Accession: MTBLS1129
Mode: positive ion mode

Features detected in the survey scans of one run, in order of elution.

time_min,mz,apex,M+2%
3.61,831.927,3.7e3,-
3.61,779.322,2.6e3,-
3.61,998.700,4.2e3,-
3.61,832.084,3.7e3,-
3.61,998.101,3.4e3,-
3.61,177.948,3.0e3,-
3.61,813.414,2.6e3,-
3.62,149.058,1.4e4,-
3.62,295.047,3.8e3,-
3.62,217.104,3.6e3,-
3.62,199.130,4.5e3,-
3.63,646.322,3.2e3,-
3.63,233.199,1.1e4,-
3.63,646.577,4.3e3,-
3.63,861.759,2.6e3,-
3.64,312.153,3.6e3,-
3.64,456.187,9.8e3,-
3.64,156.040,4.8e3,-
3.64,736.396,3.0e3,-
3.64,873.426,2.6e3,-
3.65,703.575,3.7e3,-
3.65,768.088,3.2e3,-
3.65,921.509,2.7e3,-
3.65,768.422,8.7e3,-
3.65,922.106,6.9e3,-
3.65,768.254,6.5e3,-
3.65,921.703,6.1e3,-
3.65,768.756,5.0e3,-
3.65,922.305,4.9e3,-
3.65,758.945,2.7e3,-
3.66,290.944,5.5e3,-
3.66,922.506,3.5e3,-
3.66,218.151,3.2e3,-
3.66,759.240,3.0e3,-
3.66,885.598,2.7e3,-
3.66,885.274,3.9e3,-
3.66,885.428,3.4e3,-
3.66,759.091,3.3e3,-
3.67,282.907,3.8e3,-
3.68,884.682,7.4e3,-
3.68,737.401,6.9e3,-
3.68,884.481,6.3e3,-
3.68,885.088,5.7e3,-
3.68,737.235,5.4e3,-
3.68,737.737,4.4e3,-
3.68,884.884,6.0e3,-
3.68,218.148,3.4e3,-
3.68,784.580,3.2e3,-
3.68,884.281,3.0e3,-
3.68,737.070,2.8e3,-
3.69,199.188,3.9e3,-
3.70,768.138,2.8e3,-
3.70,931.676,2.5e3,-
3.71,960.172,5.6e3,-
3.71,950.434,5.4e3,-
3.71,959.919,5.3e3,-
3.71,960.673,3.1e3,-
3.71,956.178,3.1e3,-
3.71,931.926,2.8e3,-
3.71,951.186,2.8e3,-
3.71,768.335,2.7e3,-
3.71,955.929,2.6e3,-
3.71,768.740,2.6e3,-
3.71,959.666,2.6e3,-
3.71,950.681,5.5e3,-
3.72,837.819,3.5e3,-
3.72,818.846,4.2e3,-
3.73,729.850,4.9e3,-
3.73,748.825,4.6e3,-
3.73,591.314,2.7e3,-
3.73,814.635,2.6e3,-
3.73,703.571,3.1e3,-
3.74,337.225,6.3e3,-
3.75,126.989,3.4e3,-
3.75,477.210,2.7e3,-
3.76,264.121,4.2e3,-
3.76,218.151,3.4e3,-
3.77,282.907,3.8e3,-
3.77,913.894,1.3e4,-
3.77,914.496,1.1e4,-
3.77,773.419,3.4e3,-
3.77,910.923,2.8e3,-
3.78,914.097,1.6e4,-
3.78,914.296,1.5e4,-
3.78,761.743,1.4e4,-
3.78,761.582,8.5e3,-
3.78,914.695,6.0e3,-
3.78,913.689,4.7e3,-
3.78,773.166,3.6e3,-
3.78,921.680,3.3e3,-
3.78,768.231,3.3e3,-
3.78,921.885,3.2e3,-
3.78,768.075,3.1e3,-
3.78,921.484,2.7e3,-
3.78,761.751,1.3e4,-
3.79,401.114,3.3e3,-
3.79,177.952,3.1e3,-
3.80,505.721,7.2e3,-
3.80,391.165,2.7e3,-
3.80,461.149,8.6e3,39
3.82,928.456,4.6e3,-
3.82,928.253,4.6e3,-
3.82,773.547,4.2e3,-
3.82,774.048,3.6e3,-
3.82,204.175,3.4e3,-
3.82,995.234,2.6e3,-
3.83,657.827,1.4e4,-
3.83,773.709,5.7e3,-
3.83,668.811,5.6e3,-
3.83,844.253,5.4e3,-
3.83,844.451,5.1e3,-
3.83,677.798,4.6e3,-
3.83,928.058,3.6e3,-
3.83,687.788,3.3e3,-
3.83,695.768,3.2e3,-
3.83,928.658,3.1e3,-
3.83,995.494,2.5e3,-
3.83,843.852,2.5e3,-
3.83,844.055,5.0e3,-
3.83,734.562,3.6e3,-
3.83,315.176,3.4e3,-
3.83,808.583,3.2e3,-
3.84,273.955,5.9e3,-
3.84,678.737,3.2e3,-
3.84,975.107,3.2e3,-
3.84,962.794,3.0e3,-
3.84,236.995,2.8e3,-
3.84,758.569,1.6e4,-
3.84,780.550,6.0e3,-
3.84,156.039,4.8e3,-
3.84,678.939,3.1e3,-
3.84,962.123,2.6e3,-
3.84,848.158,2.5e3,-
3.85,398.762,3.9e3,-
3.85,256.951,3.0e3,-
3.86,847.297,5.9e3,-
3.86,847.633,4.4e3,-
3.86,726.544,4.2e3,-
3.86,726.400,3.9e3,-
3.86,726.254,2.8e3,-
3.87,847.131,4.4e3,-
3.87,218.151,3.3e3,-
3.87,726.684,3.0e3,-
3.88,236.999,2.9e3,-
3.88,916.846,2.9e3,-
3.89,216.950,2.7e3,-
3.90,917.154,2.6e3,-
3.91,282.907,3.5e3,-
3.91,298.042,2.7e3,-
3.92,781.551,3.4e3,-
3.93,781.556,3.2e3,-
3.93,478.328,2.6e3,-
3.93,787.607,4.1e3,-
3.93,785.591,3.9e3,-
3.93,806.567,3.9e3,-
3.94,256.951,2.7e3,-
3.94,810.600,3.6e3,-
3.96,808.944,2.9e3,-
3.96,784.585,6.5e3,-
3.96,399.769,4.5e3,-
3.96,808.585,4.0e3,-
3.96,282.903,3.3e3,-
3.96,846.879,2.7e3,-
3.97,788.619,2.9e3,-
3.98,782.566,8.6e3,-
3.98,761.589,8.0e3,-
3.98,809.576,2.6e3,-
3.99,786.599,6.7e3,-
4.00,714.377,9.4e3,-
4.01,282.907,3.5e3,-
4.01,887.920,3.1e3,-
4.01,280.100,8.6e3,-
4.01,151.034,6.9e3,-
4.02,290.941,4.5e3,-
4.02,256.951,3.0e3,-
4.03,660.094,3.1e3,-
4.03,660.348,2.7e3,-
4.04,738.056,5.4e3,-
4.04,738.387,5.7e3,-
4.04,282.903,3.0e3,-
4.07,758.878,5.2e3,-
4.08,846.947,2.8e3,-
4.08,847.113,2.6e3,-
4.09,781.557,1.3e4,-
4.10,784.589,4.3e3,-
4.10,886.284,3.9e3,-
4.11,290.941,3.3e3,-
4.12,296.116,3.8e3,-
4.13,786.606,5.1e3,-
4.13,810.599,4.1e3,-
4.13,299.110,5.9e3,-
4.14,808.584,3.4e3,-
4.14,783.574,2.8e3,-
4.14,935.117,3.2e3,-
4.14,992.235,2.7e3,-
4.15,988.889,1.0e4,-
4.15,933.891,6.2e3,-
4.15,989.005,5.6e3,-
4.15,994.353,3.1e3,-
4.15,993.169,2.7e3,-
